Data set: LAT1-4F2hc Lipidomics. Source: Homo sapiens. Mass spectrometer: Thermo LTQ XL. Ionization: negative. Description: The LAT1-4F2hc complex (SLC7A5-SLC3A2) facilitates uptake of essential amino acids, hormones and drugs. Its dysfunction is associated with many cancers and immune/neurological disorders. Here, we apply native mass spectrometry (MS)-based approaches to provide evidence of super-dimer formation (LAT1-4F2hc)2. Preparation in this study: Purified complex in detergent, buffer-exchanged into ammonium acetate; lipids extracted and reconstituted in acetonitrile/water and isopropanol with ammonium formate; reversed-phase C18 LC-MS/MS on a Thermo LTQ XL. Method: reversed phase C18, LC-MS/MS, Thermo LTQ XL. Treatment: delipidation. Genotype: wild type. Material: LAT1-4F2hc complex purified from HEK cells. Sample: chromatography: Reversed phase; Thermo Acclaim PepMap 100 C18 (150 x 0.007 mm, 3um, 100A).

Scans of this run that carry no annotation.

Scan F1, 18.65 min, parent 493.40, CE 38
233.13|1.00, 259.16|0.17

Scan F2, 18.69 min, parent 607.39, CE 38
569.26|1.00, 587.11|0.54, 573.34|0.29, 563.20|0.27, 588.04|0.18, 485.12|0.17, 589.24|0.13, 487.16|0.08, 607.30|0.08, 547.01|0.07, 355.06|0.07, 561.41|0.07, 568.21|0.06, 484.25|0.06, 571.27|0.06, 521.36|0.05, 486.12|0.05, 462.97|0.05, 590.16|0.05, 566.47|0.05, 454.82|0.04, 464.97|0.04

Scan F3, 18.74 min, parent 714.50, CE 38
253.16|1.00, 281.20|0.78, 478.19|0.17, 450.27|0.07

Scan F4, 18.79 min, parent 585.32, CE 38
569.32|1.00, 501.17|0.41

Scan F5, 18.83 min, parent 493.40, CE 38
233.11|1.00, 259.13|0.17, 234.15|0.09, 447.14|0.03

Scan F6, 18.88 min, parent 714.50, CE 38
253.17|1.00, 281.19|0.77, 478.25|0.18, 279.27|0.11, 450.31|0.06, 670.24|0.05, 255.16|0.05, 668.12|0.04, 254.20|0.03, 282.22|0.03

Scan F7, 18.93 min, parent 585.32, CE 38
569.26|1.00, 501.14|0.40

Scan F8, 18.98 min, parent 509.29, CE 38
347.23|1.00, 178.97|0.19, 160.99|0.10, 491.31|0.08, 488.98|0.03

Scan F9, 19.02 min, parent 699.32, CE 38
567.26|1.00, 653.32|0.60, 678.91|0.50, 680.36|0.26, 639.13|0.19, 681.30|0.19, 684.65|0.12, 615.11|0.11, 613.11|0.11, 569.38|0.11, 654.80|0.09, 683.35|0.09, 658.95|0.09, 655.61|0.08, 462.51|0.08, 534.92|0.08, 253.10|0.08, 584.28|0.07, 568.02|0.07, 636.06|0.07, 667.00|0.06, 682.44|0.06

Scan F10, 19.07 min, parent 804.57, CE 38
744.37|1.00

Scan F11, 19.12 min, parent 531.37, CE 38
485.21|1.00, 510.89|0.27, 487.08|0.15, 260.07|0.14, 495.39|0.12, 490.98|0.11, 513.11|0.09, 488.18|0.08, 471.05|0.06, 511.96|0.05, 514.39|0.05, 426.91|0.05, 483.89|0.04, 388.17|0.04, 451.15|0.04, 264.95|0.04, 486.11|0.03, 425.13|0.03, 498.99|0.03

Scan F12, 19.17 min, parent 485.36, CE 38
485.18|1.00, 409.13|0.48, 212.14|0.26, 465.05|0.19, 410.05|0.13, 289.10|0.12, 439.33|0.12, 445.14|0.09, 441.22|0.09, 424.98|0.09, 467.09|0.09, 442.24|0.09, 365.14|0.09, 381.03|0.08, 457.07|0.07, 391.21|0.07, 364.07|0.07, 408.29|0.06, 406.84|0.06, 400.85|0.06, 287.02|0.06, 397.07|0.05

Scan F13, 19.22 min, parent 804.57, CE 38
744.37|1.00

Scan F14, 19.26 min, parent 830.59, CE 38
770.39|1.00

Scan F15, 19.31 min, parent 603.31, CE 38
567.25|1.00

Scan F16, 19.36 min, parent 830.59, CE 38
770.38|1.00

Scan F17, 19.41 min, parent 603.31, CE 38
567.26|1.00

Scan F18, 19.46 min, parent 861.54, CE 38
579.29|1.00, 281.21|0.98, 417.16|0.54, 597.23|0.22, 297.02|0.13, 553.24|0.07, 241.02|0.05, 391.19|0.04

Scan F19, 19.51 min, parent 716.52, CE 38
281.20|1.00, 255.16|0.37, 452.21|0.14, 253.17|0.13, 283.32|0.07

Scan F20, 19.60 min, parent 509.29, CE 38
347.26|1.00, 178.99|0.17, 161.02|0.10, 488.96|0.05, 447.58|0.04

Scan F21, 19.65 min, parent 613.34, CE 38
567.25|1.00

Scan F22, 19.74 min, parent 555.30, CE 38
509.23|1.00

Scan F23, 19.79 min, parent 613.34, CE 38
567.28|1.00

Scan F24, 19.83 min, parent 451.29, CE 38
405.19|1.00

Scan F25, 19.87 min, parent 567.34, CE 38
405.21|1.00, 243.14|0.03

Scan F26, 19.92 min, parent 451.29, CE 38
405.18|1.00

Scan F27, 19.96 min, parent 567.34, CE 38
405.19|1.00, 243.14|0.04

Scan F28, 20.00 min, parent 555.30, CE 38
509.23|1.00

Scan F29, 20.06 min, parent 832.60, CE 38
772.41|1.00

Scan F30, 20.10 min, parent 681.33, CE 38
635.19|1.00, 634.59|0.19, 613.11|0.07, 471.26|0.07, 457.21|0.06, 567.21|0.05, 660.95|0.05, 443.13|0.05, 640.91|0.04, 662.85|0.04

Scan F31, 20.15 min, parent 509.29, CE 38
347.16|1.00, 178.97|0.20, 255.26|0.19, 161.03|0.11, 271.16|0.08, 488.92|0.05, 253.24|0.05

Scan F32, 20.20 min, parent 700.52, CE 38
281.20|1.00, 436.24|0.21, 253.18|0.17, 464.25|0.06, 418.19|0.04

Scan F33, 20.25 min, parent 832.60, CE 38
772.44|1.00, 771.80|0.10

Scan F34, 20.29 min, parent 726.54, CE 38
281.19|1.00, 462.26|0.21, 307.32|0.13, 282.25|0.05, 444.19|0.04, 279.20|0.04, 682.09|0.04

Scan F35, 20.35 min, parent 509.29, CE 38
347.15|1.00, 179.04|0.17, 255.19|0.15, 160.98|0.10, 271.16|0.06, 488.91|0.06, 253.23|0.04

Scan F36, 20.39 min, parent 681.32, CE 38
635.07|1.00, 443.30|0.18, 457.24|0.15, 634.39|0.10, 613.23|0.06, 241.12|0.04, 567.38|0.04

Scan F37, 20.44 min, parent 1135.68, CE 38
567.26|1.00, 405.20|0.04

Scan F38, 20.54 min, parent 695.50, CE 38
457.27|1.00, 622.98|0.77, 634.95|0.72, 674.94|0.65, 471.38|0.63, 649.34|0.53, 443.24|0.37, 654.83|0.34, 651.24|0.32, 678.66|0.31, 676.22|0.27, 446.80|0.26, 677.05|0.24, 623.91|0.24, 659.20|0.23, 614.90|0.20, 567.33|0.18, 549.16|0.18, 650.25|0.17, 499.17|0.16, 686.16|0.16, 240.98|0.15

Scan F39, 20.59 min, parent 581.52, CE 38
535.44|1.00, 561.06|0.19, 541.03|0.10, 563.16|0.08, 561.97|0.08, 521.04|0.07, 560.33|0.05, 538.21|0.05, 467.25|0.05, 537.14|0.05, 516.95|0.05, 475.31|0.04, 541.96|0.04, 564.20|0.04, 476.71|0.04, 523.47|0.04, 356.22|0.03, 551.23|0.03

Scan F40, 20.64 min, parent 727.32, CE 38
279.20|1.00, 281.19|0.79, 307.25|0.66, 682.17|0.33, 464.34|0.33, 462.25|0.30, 709.19|0.20, 465.36|0.17, 282.22|0.17, 280.26|0.16, 683.16|0.15, 463.27|0.14, 681.44|0.13, 633.26|0.13, 567.11|0.12, 684.27|0.09, 706.95|0.09, 686.98|0.08, 691.30|0.08, 666.79|0.07, 436.26|0.07, 708.20|0.06

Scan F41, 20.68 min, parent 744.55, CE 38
281.18|1.00, 283.22|0.33, 480.21|0.18, 282.26|0.08, 599.36|0.05

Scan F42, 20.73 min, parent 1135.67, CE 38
567.25|1.00

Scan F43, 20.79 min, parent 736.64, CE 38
337.38|1.00, 690.55|0.16, 717.01|0.12, 716.08|0.08, 691.81|0.04, 719.26|0.03, 632.08|0.03

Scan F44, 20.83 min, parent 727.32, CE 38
281.25|1.00, 682.18|0.74, 683.25|0.50, 707.09|0.40, 279.23|0.38, 686.88|0.33, 681.32|0.28, 567.38|0.28, 667.25|0.23, 709.10|0.21, 684.27|0.20, 708.32|0.17, 568.27|0.17, 464.31|0.14, 282.33|0.14, 595.05|0.13, 691.24|0.13, 307.28|0.13, 664.54|0.10, 386.73|0.09, 666.04|0.09, 479.18|0.09

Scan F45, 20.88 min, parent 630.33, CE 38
611.13|1.00, 586.31|0.96, 612.49|0.44, 609.97|0.43, 565.92|0.34, 591.03|0.31, 460.25|0.27, 585.64|0.27, 594.34|0.25, 570.02|0.25, 599.50|0.24, 393.89|0.23, 566.85|0.21, 543.37|0.19, 483.45|0.18, 549.95|0.18, 613.90|0.17, 246.09|0.16, 613.27|0.15, 590.12|0.15, 532.34|0.15, 614.96|0.13

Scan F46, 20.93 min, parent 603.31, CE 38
567.26|1.00

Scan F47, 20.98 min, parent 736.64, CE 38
337.26|1.00, 690.57|0.19, 716.33|0.09, 593.02|0.06, 692.04|0.06, 675.95|0.05, 719.44|0.05, 717.21|0.05, 667.69|0.04, 717.89|0.04, 700.11|0.03

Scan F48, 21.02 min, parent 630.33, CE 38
612.11|1.00, 610.20|0.99, 611.11|0.90, 570.08|0.86, 586.55|0.85, 589.78|0.66, 594.29|0.65, 584.34|0.54, 620.59|0.49, 613.61|0.40, 602.48|0.39, 583.16|0.39, 585.56|0.37, 482.25|0.36, 569.22|0.34, 522.21|0.32, 587.71|0.29, 460.18|0.25, 567.98|0.25, 526.11|0.24, 540.96|0.21, 527.00|0.20

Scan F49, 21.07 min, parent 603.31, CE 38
567.24|1.00

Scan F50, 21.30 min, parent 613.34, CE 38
567.27|1.00

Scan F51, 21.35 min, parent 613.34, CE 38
567.25|1.00

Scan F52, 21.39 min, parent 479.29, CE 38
405.21|1.00, 458.89|0.22, 433.06|0.19, 419.10|0.11, 461.07|0.09, 434.90|0.07, 439.02|0.06, 459.93|0.05, 435.99|0.05, 375.04|0.05, 419.95|0.04, 393.17|0.03, 359.26|0.03, 379.08|0.03

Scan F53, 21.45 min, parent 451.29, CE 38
405.20|1.00

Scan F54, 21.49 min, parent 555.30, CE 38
509.22|1.00

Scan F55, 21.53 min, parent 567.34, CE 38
405.19|1.00, 243.13|0.03

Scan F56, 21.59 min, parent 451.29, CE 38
405.19|1.00

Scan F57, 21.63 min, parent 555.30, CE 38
509.22|1.00

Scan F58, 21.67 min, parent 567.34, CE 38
405.20|1.00, 243.15|0.03

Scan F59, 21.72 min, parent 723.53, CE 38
703.05|1.00, 663.02|0.75, 676.83|0.61, 471.29|0.58, 485.32|0.57, 677.59|0.49, 704.00|0.40, 679.13|0.40, 456.94|0.34, 683.01|0.34, 680.25|0.32, 642.91|0.30, 706.18|0.25, 639.12|0.21, 617.34|0.21, 704.97|0.20, 658.96|0.20, 646.51|0.19, 597.10|0.18, 269.31|0.18, 499.31|0.17, 535.32|0.16

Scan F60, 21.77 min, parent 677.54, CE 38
657.10|1.00, 490.44|0.65, 634.21|0.65, 636.83|0.54, 616.79|0.49, 659.05|0.46, 661.50|0.42, 657.98|0.36, 605.35|0.34, 660.32|0.33, 625.11|0.31, 598.23|0.28, 518.94|0.24, 631.09|0.23, 633.42|0.22, 592.91|0.21, 527.18|0.21, 570.54|0.21, 645.43|0.20, 308.08|0.19, 599.04|0.17, 533.13|0.17

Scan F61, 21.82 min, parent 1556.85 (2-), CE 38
1537.28|1.00, 1495.84|0.59, 1225.45|0.44, 1512.38|0.41, 1426.77|0.37, 987.33|0.31, 1429.19|0.29, 1535.75|0.26, 1449.78|0.25, 1498.07|0.25, 1451.97|0.22, 956.03|0.21

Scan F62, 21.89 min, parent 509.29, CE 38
347.15|1.00, 179.07|0.17, 160.99|0.11, 488.98|0.03

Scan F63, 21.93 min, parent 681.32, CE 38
635.01|1.00, 650.55|0.12, 613.03|0.06, 383.41|0.05, 651.58|0.05, 337.43|0.03
